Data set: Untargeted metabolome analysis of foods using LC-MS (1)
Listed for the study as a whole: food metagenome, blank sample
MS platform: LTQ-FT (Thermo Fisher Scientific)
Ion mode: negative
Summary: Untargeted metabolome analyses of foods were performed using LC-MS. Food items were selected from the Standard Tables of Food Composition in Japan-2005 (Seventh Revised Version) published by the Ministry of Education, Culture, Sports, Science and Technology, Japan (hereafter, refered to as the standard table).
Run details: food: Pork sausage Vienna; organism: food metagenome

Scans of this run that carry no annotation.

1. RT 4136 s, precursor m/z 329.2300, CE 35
169.0845,44
171.1368,216
199.1039,89
201.1859,182
211.0301,120
213.2107,68
229.2653,34
275.2711,145
285.2126,59
291.3339,93
293.2664,335
309.2217,101
311.2544,1000
314.1842,52

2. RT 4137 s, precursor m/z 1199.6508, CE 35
912.3529,251
986.1274,1000
1136.8960,195
1176.9131,229

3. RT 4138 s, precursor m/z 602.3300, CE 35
241.0091,398
242.0463,242
243.0098,218
283.3096,886
284.3330,1000
285.3065,986
286.2714,135
315.0925,253
316.0733,230
317.1092,385
419.4112,252
420.3203,217
421.2450,671
422.3104,120

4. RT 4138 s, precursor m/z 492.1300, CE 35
445.5234,32
448.4241,40
454.2473,435
455.3397,236
456.2260,1000

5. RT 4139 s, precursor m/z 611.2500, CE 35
255.2187,143
267.0706,238
331.2759,513
343.1720,139
386.2606,138
432.4202,167
450.3207,109
476.3053,155
505.3068,123
523.3941,231
549.5089,130
567.3073,1000
592.6240,91
593.4295,118

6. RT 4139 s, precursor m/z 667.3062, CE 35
599.4802,1000
621.4169,26

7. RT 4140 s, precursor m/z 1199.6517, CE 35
574.4214,394
778.9742,315
840.2233,1000
1037.3931,289
1107.2139,339
1155.4020,351
1164.1406,487

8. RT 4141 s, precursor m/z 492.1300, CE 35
454.2037,491
455.2186,91
456.1848,1000
457.2503,21

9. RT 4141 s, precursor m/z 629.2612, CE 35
284.9701,23
288.3480,23
388.3776,137
432.2500,254
433.3085,55
465.3500,23
476.1838,1000
477.4453,141
478.3107,262
553.3957,104
567.2383,27
579.2978,33
585.2814,182
597.2759,154

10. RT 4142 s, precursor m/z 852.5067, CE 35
599.5263,44
669.6296,51
701.6118,80
713.6512,22
781.4496,127
792.9243,221
793.6446,1000
820.8793,23

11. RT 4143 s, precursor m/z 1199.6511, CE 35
971.5043,122
1096.0592,183
1109.5625,110
1184.2220,1000

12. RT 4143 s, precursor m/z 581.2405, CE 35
239.1155,42
285.2411,94
493.4326,158
520.4111,29
537.2179,1000

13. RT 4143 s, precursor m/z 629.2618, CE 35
388.3428,174
432.2087,209
433.2450,126
434.2451,119
476.2107,1000
477.3044,178
478.3243,403
488.3602,27
509.4119,22
553.3138,142
585.1551,117
597.3170,112
611.2709,46

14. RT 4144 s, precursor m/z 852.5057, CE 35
599.4955,32
669.5508,29
701.5530,75
713.3784,30
793.3730,1000
807.5878,64

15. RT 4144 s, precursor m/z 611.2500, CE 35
267.1857,215
287.2446,70
311.1060,49
325.2833,62
331.1165,375
400.2948,73
476.2640,130
505.3505,69
523.3277,149
539.1927,51
549.2516,175
567.3250,1000
583.3311,102
592.9905,120

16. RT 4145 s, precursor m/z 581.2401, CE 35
239.2360,80
285.1672,147
358.3413,21
493.3469,163
520.3569,57
521.4697,21
537.3033,1000

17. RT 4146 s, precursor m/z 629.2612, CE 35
388.3748,175
432.1489,326
433.3079,71
434.3257,93
476.1807,1000
477.2692,102
478.2107,386
553.2960,115
567.4584,29
585.1863,50
597.2724,172
610.5239,22
611.3145,44

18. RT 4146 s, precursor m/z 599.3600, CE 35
240.9756,314
283.2729,1000
315.1107,284
419.2651,352

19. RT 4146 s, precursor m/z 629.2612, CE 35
388.2705,250
389.4518,77
432.1600,299
433.1960,297
434.2532,202
435.0339,75
476.2557,934
477.2582,1000
478.2570,569
479.2548,343
585.0629,172
586.0685,274
597.3709,172
598.4420,329

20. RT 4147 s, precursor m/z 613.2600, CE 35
311.1567,31
331.1637,24
446.4429,36
450.2897,23
458.3922,29
472.3404,1000
507.6114,25
528.3255,69
568.3588,85
569.3684,35
577.1362,23
583.2234,35
595.3967,429

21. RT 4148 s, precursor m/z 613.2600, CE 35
311.2419,39
312.3186,22
328.0150,52
331.1454,22
446.3574,44
451.3878,21
472.3470,1000
528.2707,21
551.2854,24
568.5087,69
569.4927,72
584.6791,30
595.3747,622

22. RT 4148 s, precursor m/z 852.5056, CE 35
669.6325,43
701.5670,54
781.4140,68
793.4308,1000

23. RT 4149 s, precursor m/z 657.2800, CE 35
599.3824,1000
613.1927,30
625.3228,52
639.3121,127

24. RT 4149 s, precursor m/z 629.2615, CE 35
388.2962,169
389.2525,132
432.2075,245
433.2667,379
434.2592,130
476.1439,778
477.2356,1000
478.2814,583
479.3294,344
510.5805,82
554.3369,170
586.1785,125
597.3115,85
598.3593,199

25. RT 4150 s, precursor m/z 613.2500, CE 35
311.0965,23
331.1295,23
446.2031,39
458.2110,48
472.3102,1000
550.4446,21
568.2725,79
569.3115,72
595.4437,530

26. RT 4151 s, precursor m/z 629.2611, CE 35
388.3621,106
389.4019,71
432.4523,244
433.1907,327
434.1467,227
476.1672,1000
477.2200,944
478.2085,579
479.2691,345
553.3553,103
554.1502,176
586.4482,72
597.4349,166
598.3215,158

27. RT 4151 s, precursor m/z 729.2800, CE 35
444.1244,35
454.3313,55
513.9768,32
558.2650,25
582.2117,22
609.3079,44
637.1285,44
654.7656,30
667.4637,25
668.7324,56
683.2990,1000
691.1442,109
693.3558,57
711.0864,167

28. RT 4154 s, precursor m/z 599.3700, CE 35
240.9994,261
283.2963,1000
315.0415,303
419.3161,281

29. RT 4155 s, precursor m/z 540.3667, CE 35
480.4495,1000
504.1600,22

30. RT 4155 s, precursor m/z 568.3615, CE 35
508.3925,1000
532.0935,47
550.2451,24
